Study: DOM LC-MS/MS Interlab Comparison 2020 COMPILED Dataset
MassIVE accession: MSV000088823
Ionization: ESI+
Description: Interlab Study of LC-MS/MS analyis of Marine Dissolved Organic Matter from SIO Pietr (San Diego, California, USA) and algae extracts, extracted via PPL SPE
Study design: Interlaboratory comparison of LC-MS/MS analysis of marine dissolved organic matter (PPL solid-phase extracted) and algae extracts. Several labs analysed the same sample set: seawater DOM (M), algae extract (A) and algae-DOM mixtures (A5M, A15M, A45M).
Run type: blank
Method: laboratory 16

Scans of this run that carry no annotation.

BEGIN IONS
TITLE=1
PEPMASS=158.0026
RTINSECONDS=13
70.0650 2
70.9417 2
72.0807 8
78.9967 6
88.9520 2
97.0074 28
98.0962 4
102.0909 2
106.9917 26
111.9681 9
125.0023 100
129.9788 11
147.9891 2
148.0183 3
END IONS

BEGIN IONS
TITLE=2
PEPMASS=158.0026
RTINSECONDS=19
72.0806 6
78.9968 5
88.9520 2
97.0074 28
98.0962 3
106.9917 25
111.9682 8
125.0022 100
129.9787 9
147.9891 3
148.0187 3
END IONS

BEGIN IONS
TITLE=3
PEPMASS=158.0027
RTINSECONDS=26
72.0807 6
78.9967 5
97.0074 27
98.0963 4
106.9916 23
111.9679 7
125.0022 100
129.9784 6
148.0187 3
END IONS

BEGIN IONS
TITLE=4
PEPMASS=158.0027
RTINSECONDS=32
72.0806 4
78.9967 6
97.0073 28
98.0961 3
106.9916 23
111.9680 4
125.0022 100
129.9787 6
END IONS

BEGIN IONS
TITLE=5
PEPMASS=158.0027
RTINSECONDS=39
72.0807 6
78.9968 5
97.0074 27
98.0962 4
106.9917 26
111.9682 5
125.0022 100
129.9786 5
148.0181 3
END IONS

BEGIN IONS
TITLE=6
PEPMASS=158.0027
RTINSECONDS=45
72.0806 4
78.9967 5
97.0074 29
98.0961 3
106.9917 22
111.9679 5
125.0023 100
129.9787 5
148.0181 3
END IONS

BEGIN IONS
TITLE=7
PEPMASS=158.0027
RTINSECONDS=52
70.0650 2
72.0807 4
78.9969 5
97.0074 28
106.9917 23
111.9681 4
125.0023 100
129.9789 4
148.0181 2
END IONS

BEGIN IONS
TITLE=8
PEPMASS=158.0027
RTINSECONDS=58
72.0806 4
78.9969 6
97.0073 28
98.0963 2
106.9917 23
111.9680 4
125.0023 100
129.9788 4
148.0182 2
END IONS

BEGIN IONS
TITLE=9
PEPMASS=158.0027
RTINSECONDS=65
72.0807 3
78.9967 4
97.0074 27
106.9918 23
111.9680 3
115.9988 2
125.0023 100
129.9790 3
148.0181 2
END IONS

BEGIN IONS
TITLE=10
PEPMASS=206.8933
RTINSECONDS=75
74.0598 3
80.9478 57
88.0755 2
90.9765 3
116.0703 4
118.0861 100
143.0859 3
161.0964 2
189.0909 7
END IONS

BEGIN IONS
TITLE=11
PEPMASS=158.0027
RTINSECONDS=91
72.0806 3
78.9967 6
97.0073 29
106.9916 22
111.9682 3
125.0022 100
129.9792 4
148.0181 2
END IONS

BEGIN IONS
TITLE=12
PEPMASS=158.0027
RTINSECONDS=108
53.9391 2
78.9967 4
97.0073 30
106.9917 23
111.9680 2
112.0754 2
125.0022 100
129.9789 4
130.0861 4
140.0703 8
148.0183 3
END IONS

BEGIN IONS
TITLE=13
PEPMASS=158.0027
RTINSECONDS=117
53.9392 3
78.9968 5
97.0074 29
106.9917 25
125.0022 100
129.9786 2
148.0181 3
END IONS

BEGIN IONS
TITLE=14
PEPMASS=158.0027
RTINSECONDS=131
53.9392 2
78.9968 4
97.0074 28
106.9918 23
125.0023 100
148.0181 2
END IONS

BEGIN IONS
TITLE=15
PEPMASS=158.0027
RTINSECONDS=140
53.9393 3
78.9968 5
97.0074 28
106.9917 22
125.0022 100
129.9782 3
148.0184 3
END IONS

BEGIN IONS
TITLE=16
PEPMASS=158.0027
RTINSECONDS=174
53.9393 2
78.9968 6
97.0074 30
106.9917 23
125.0023 100
148.0180 3
END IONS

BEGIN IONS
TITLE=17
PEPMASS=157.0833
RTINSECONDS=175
53.9393 92
70.9417 11
86.9729 16
88.9521 20
105.9549 11
106.9627 9
115.9638 22
123.9654 26
126.9551 72
133.9497 37
133.9743 15
144.9657 100
151.9602 57
157.0834 15
END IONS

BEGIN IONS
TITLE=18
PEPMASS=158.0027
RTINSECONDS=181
53.9394 3
78.9969 5
97.0074 27
106.9917 21
111.9681 2
125.0022 100
129.9786 3
148.0179 3
END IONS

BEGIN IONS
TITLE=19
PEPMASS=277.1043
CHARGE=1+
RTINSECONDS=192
163.0276 17
181.0384 7
189.0431 6
197.8911 5
207.0535 25
208.8837 7
215.9018 8
226.8941 6
227.8949 10
233.0694 17
251.0793 16
253.8793 18
259.1143 5
277.1037 100
END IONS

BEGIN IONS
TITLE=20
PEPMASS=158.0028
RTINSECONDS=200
53.9393 2
78.9967 5
97.0074 28
106.9917 25
125.0023 100
129.9787 2
145.9692 2
148.0187 2
END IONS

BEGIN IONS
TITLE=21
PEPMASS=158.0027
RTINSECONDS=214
53.9394 3
78.9968 5
97.0074 27
106.9917 24
125.0023 100
148.0182 3
END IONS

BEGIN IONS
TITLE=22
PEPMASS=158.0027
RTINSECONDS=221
78.9968 5
97.0074 30
106.9917 23
125.0023 100
148.0183 3
END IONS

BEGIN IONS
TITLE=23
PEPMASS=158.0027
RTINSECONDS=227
53.9393 2
78.9968 4
95.0853 16
97.0073 28
106.9917 22
125.0022 100
148.0182 3
END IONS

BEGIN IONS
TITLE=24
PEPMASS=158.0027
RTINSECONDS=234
53.9393 2
78.9967 6
95.0852 4
97.0074 28
106.9917 24
125.0023 100
148.0182 3
END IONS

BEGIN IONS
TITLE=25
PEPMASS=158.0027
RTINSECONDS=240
53.9393 2
78.9968 5
95.0853 12
97.0074 27
106.9917 27
125.0023 100
148.0182 3
END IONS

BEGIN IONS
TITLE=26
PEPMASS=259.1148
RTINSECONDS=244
180.8876 2
197.8904 4
207.8751 10
208.8831 3
209.8911 1
213.8853 2
215.9008 8
225.8854 19
226.8939 1
231.8977 1
235.8698 11
248.9002 1
253.8798 10
259.1145 100
END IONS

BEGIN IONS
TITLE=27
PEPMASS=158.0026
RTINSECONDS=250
53.9394 3
78.9969 4
95.0850 2
97.0074 29
106.9917 25
125.0022 100
148.0184 3
END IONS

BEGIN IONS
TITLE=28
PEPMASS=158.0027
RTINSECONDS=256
78.9968 5
97.0073 28
106.9917 25
125.0022 100
148.0184 3
END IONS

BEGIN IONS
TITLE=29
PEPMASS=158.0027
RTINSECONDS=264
78.9968 6
97.0074 27
106.9917 24
125.0023 100
148.0179 3
END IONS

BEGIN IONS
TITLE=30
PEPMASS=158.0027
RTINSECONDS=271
78.9969 5
97.0074 27
106.9917 24
125.0022 100
148.0180 3
END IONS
